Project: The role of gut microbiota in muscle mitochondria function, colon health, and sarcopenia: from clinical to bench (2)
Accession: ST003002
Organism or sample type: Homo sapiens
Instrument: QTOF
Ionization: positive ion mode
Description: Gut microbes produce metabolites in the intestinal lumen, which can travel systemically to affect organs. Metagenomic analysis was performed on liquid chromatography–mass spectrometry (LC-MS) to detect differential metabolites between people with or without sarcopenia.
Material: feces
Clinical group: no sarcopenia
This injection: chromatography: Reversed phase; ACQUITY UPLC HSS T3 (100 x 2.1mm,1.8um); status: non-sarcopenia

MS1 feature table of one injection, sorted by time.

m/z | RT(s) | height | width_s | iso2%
241.1 | 232 | 7.4e2 | 3 | -
377.2 | 232 | 7.2e2 | 2 | -
382.2 | 232 | 4.6e2 | 2 | -
253.1 | 232 | 3.3e2 | 3 | -
71.0 | 232 | 2.9e2 | 2 | -
379.7 | 233 | 8.3e2 | 2 | -
263.0 | 233 | 4.9e2 | 26 | -
123.1 | 233 | 4.2e2 | 16 | -
337.2 | 233 | 4.0e2 | 6 | -
757.4 | 233 | 3.8e2 | 2 | -
155.1 | 233 | 7.8e2 | 3 | -
413.1 | 233 | 7.6e2 | 3 | -
566.4 | 233 | 6.2e2 | 3 | -
269.1 | 233 | 5.6e2 | 6 | -
588.4 | 233 | 4.0e2 | 2 | -
163.1 | 233 | 3.3e2 | 10 | -
159.0 | 234 | 1.2e3 | 13 | -
257.1 | 234 | 8.5e2 | 2 | -
241.1 | 234 | 7.7e2 | 12 | -
263.1 | 234 | 4.5e2 | 21 | -
323.2 | 234 | 4.5e2 | 10 | -
309.2 | 234 | 9.4e2 | 5 | -
235.1 | 234 | 9.1e2 | 3 | -
223.1 | 235 | 1.2e3 | 30 | -
249.1 | 235 | 1.1e3 | 3 | -
359.7 | 235 | 4.7e2 | 2 | -
701.4 | 235 | 1.3e3 | 3 | -
107.1 | 235 | 4.5e2 | 5 | -
163.1 | 235 | 3.8e2 | 12 | -
141.1 | 235 | 3.7e2 | 10 | -
130.1 | 235 | 3.6e2 | 16 | -
125.1 | 236 | 5.0e2 | 5 | -
193.1 | 236 | 3.9e2 | 9 | -
207.1 | 236 | 1.2e3 | 4 | -
404.2 | 236 | 9.7e2 | 5 | -
149.1 | 236 | 9.1e2 | 3 | -
128.1 | 236 | 7.8e2 | 3 | -
70.0 | 236 | 3.6e2 | 27 | -
67.1 | 236 | 2.6e2 | 6 | -
183.1 | 237 | 1.0e3 | 22 | -
180.1 | 237 | 7.0e2 | 3 | -
305.2 | 237 | 6.0e2 | 3 | -
298.1 | 237 | 5.7e2 | 2 | -
211.1 | 237 | 5.6e2 | 9 | -
160.1 | 237 | 4.1e2 | 2 | -
246.0 | 237 | 3.9e2 | 2 | -
350.2 | 237 | 3.8e2 | 2 | -
399.2 | 237 | 1.5e3 | 3 | -
325.2 | 237 | 7.4e2 | 5 | -
404.2 | 237 | 6.8e2 | 2 | -
113.1 | 237 | 6.1e2 | 56 | -
402.2 | 237 | 5.6e2 | 2 | -
399.7 | 237 | 5.3e2 | 2 | -
393.2 | 237 | 4.8e2 | 2 | -
199.1 | 237 | 4.7e2 | 4 | -
339.2 | 237 | 4.3e2 | 17 | -
497.4 | 238 | 4.1e2 | 2 | -
89.1 | 238 | 3.4e2 | 4 | -
505.3 | 238 | 7.9e2 | 4 | -
265.1 | 238 | 4.2e2 | 35 | -
271.2 | 238 | 2.7e2 | 5 | -
249.2 | 239 | 4.9e2 | 2 | -
215.0 | 239 | 3.9e2 | 6 | -
323.2 | 239 | 3.8e2 | 8 | -
113.1 | 239 | 3.4e2 | 6 | -
111.1 | 239 | 3.0e2 | 10 | -
239.1 | 240 | 1.0e3 | 35 | -
745.4 | 240 | 9.6e2 | 2 | -
259.2 | 240 | 9.0e2 | 4 | -
379.2 | 240 | 8.2e2 | 2 | -
253.1 | 240 | 6.8e2 | 12 | -
381.7 | 240 | 6.4e2 | 2 | -
237.1 | 240 | 6.4e2 | 23 | -
255.2 | 240 | 4.9e2 | 12 | -
127.1 | 240 | 4.6e2 | 5 | -
415.2 | 240 | 4.5e2 | 5 | -
367.1 | 240 | 4.2e2 | 2 | -
107.1 | 240 | 3.6e2 | 3 | -
297.1 | 240 | 3.3e2 | 28 | -
121.1 | 240 | 3.1e2 | 4 | -
181.1 | 240 | 1.3e3 | 31 | -
81.1 | 240 | 6.9e2 | 23 | -
281.2 | 240 | 6.2e2 | 34 | -
347.2 | 240 | 4.5e2 | 5 | -
182.1 | 240 | 4.5e2 | 2 | -
85.1 | 240 | 4.4e2 | 12 | -
163.1 | 240 | 3.5e2 | 8 | -
202.0 | 241 | 9.5e2 | 4 | -
529.3 | 241 | 6.5e2 | 3 | -
95.1 | 241 | 5.9e2 | 48 | -
265.1 | 241 | 5.2e2 | 8 | -
79.1 | 241 | 4.7e2 | 40 | -
211.1 | 241 | 4.3e2 | 10 | -
210.1 | 241 | 4.3e2 | 10 | -
278.0 | 241 | 4.2e2 | 2 | -
304.1 | 241 | 4.0e2 | 7 | -
93.1 | 241 | 3.9e2 | 21 | -
97.1 | 241 | 3.3e2 | 10 | -
192.1 | 241 | 3.3e2 | 3 | -
71.0 | 241 | 3.3e2 | 9 | -
302.1 | 241 | 8.5e2 | 3 | -
369.1 | 241 | 6.0e2 | 3 | -
107.1 | 241 | 3.3e2 | 2 | -
421.3 | 242 | 1.5e3 | 3 | -
423.7 | 242 | 1.4e3 | 3 | -
829.4 | 242 | 1.4e3 | 2 | -
421.8 | 242 | 8.3e2 | 2 | -
424.2 | 242 | 6.2e2 | 3 | -
540.3 | 242 | 5.2e2 | 4 | -
542.8 | 242 | 4.2e2 | 3 | -
195.1 | 242 | 3.7e2 | 5 | -
273.2 | 242 | 9.4e2 | 6 | -
311.1 | 242 | 3.9e2 | 21 | -
158.0 | 242 | 3.4e2 | 12 | -
111.1 | 242 | 2.4e2 | 4 | -
297.2 | 243 | 5.7e2 | 22 | -
292.2 | 243 | 2.8e2 | 2 | -
235.2 | 243 | 7.6e2 | 14 | -
321.2 | 243 | 5.0e2 | 29 | -
199.1 | 243 | 4.9e2 | 18 | -
85.1 | 243 | 3.2e2 | 7 | -
299.1 | 243 | 2.9e2 | 5 | -
383.1 | 244 | 1.0e3 | 3 | -
306.1 | 244 | 6.2e2 | 2 | -
378.2 | 244 | 6.1e2 | 2 | -
328.1 | 244 | 5.3e2 | 2 | -
381.1 | 244 | 4.1e2 | 3 | -
77.0 | 244 | 3.4e2 | 6 | -
401.8 | 244 | 3.2e2 | 2 | -
314.2 | 244 | 2.6e2 | 4 | -
222.1 | 244 | 9.5e2 | 3 | -
401.3 | 244 | 9.1e2 | 2 | -
789.4 | 244 | 6.1e2 | 2 | -
160.0 | 244 | 4.9e2 | 11 | -
113.5 | 244 | 4.1e2 | 2 | -
195.1 | 244 | 3.2e2 | 3 | -
206.1 | 245 | 1.2e3 | 3 | -
244.0 | 245 | 1.1e3 | 4 | -
562.3 | 245 | 8.2e2 | 4 | -
403.7 | 245 | 7.6e2 | 3 | -
564.8 | 245 | 5.5e2 | 4 | -
176.1 | 245 | 5.4e2 | 3 | -
449.1 | 245 | 5.0e2 | 2 | -
285.1 | 245 | 4.8e2 | 6 | -
91.1 | 245 | 4.3e2 | 21 | -
134.1 | 245 | 3.6e2 | 2 | -
153.1 | 245 | 2.7e2 | 7 | -
562.8 | 245 | 4.2e2 | 3 | -
198.0 | 245 | 3.4e2 | 3 | -
229.1 | 245 | 2.2e2 | 4 | -
443.3 | 246 | 1.6e3 | 2 | -
164.1 | 246 | 9.1e2 | 6 | -
873.5 | 246 | 8.5e2 | 2 | -
443.8 | 246 | 7.2e2 | 3 | -
448.2 | 246 | 6.2e2 | 2 | -
446.3 | 246 | 6.8e2 | 2 | -
375.1 | 246 | 4.4e2 | 4 | -
136.1 | 246 | 4.0e2 | 4 | -
193.1 | 247 | 3.8e2 | 8 | -
343.2 | 247 | 3.7e2 | 7 | -
109.1 | 247 | 7.5e2 | 4 | -
246.1 | 247 | 2.9e2 | 2 | -
586.8 | 248 | 1.1e3 | 4 | -
584.4 | 248 | 1.1e3 | 4 | -
253.1 | 248 | 7.7e2 | 13 | -
584.9 | 248 | 6.8e2 | 5 | -
587.3 | 248 | 5.9e2 | 4 | -
279.2 | 248 | 5.5e2 | 32 | -
828.5 | 248 | 9.8e2 | 2 | -
425.8 | 248 | 7.6e2 | 2 | -
163.1 | 248 | 5.1e2 | 6 | -
205.1 | 248 | 3.7e2 | 16 | -
589.3 | 248 | 3.7e2 | 2 | -
426.3 | 248 | 3.5e2 | 2 | -
130.2 | 248 | 3.4e2 | 7 | -
423.3 | 249 | 7.7e2 | 2 | -
167.1 | 249 | 8.4e2 | 11 | -
297.1 | 249 | 3.9e2 | 8 | -
107.1 | 249 | 2.9e2 | 10 | -
912.5 | 250 | 1.3e3 | 2 | -
607.3 | 250 | 9.4e2 | 7 | -
465.8 | 250 | 8.1e2 | 2 | -
241.1 | 250 | 5.8e2 | 5 | -
917.5 | 250 | 5.2e2 | 2 | -
323.2 | 250 | 3.7e2 | 12 | -
606.9 | 250 | 1.0e3 | 4 | -
609.3 | 250 | 9.8e2 | 4 | -
468.3 | 250 | 7.8e2 | 2 | -
404.2 | 250 | 6.4e2 | 8 | -
505.3 | 250 | 5.7e2 | 3 | -
255.2 | 250 | 5.7e2 | 10 | -
470.2 | 250 | 5.6e2 | 2 | -
163.1 | 250 | 5.1e2 | 2 | -
616.8 | 250 | 4.0e2 | 2 | -
215.0 | 250 | 3.5e2 | 7 | -
283.2 | 250 | 3.1e2 | 7 | -
97.1 | 251 | 3.3e2 | 2 | -
611.8 | 251 | 3.0e2 | 3 | -
608.8 | 251 | 1.5e3 | 5 | -
611.3 | 251 | 8.2e2 | 4 | -
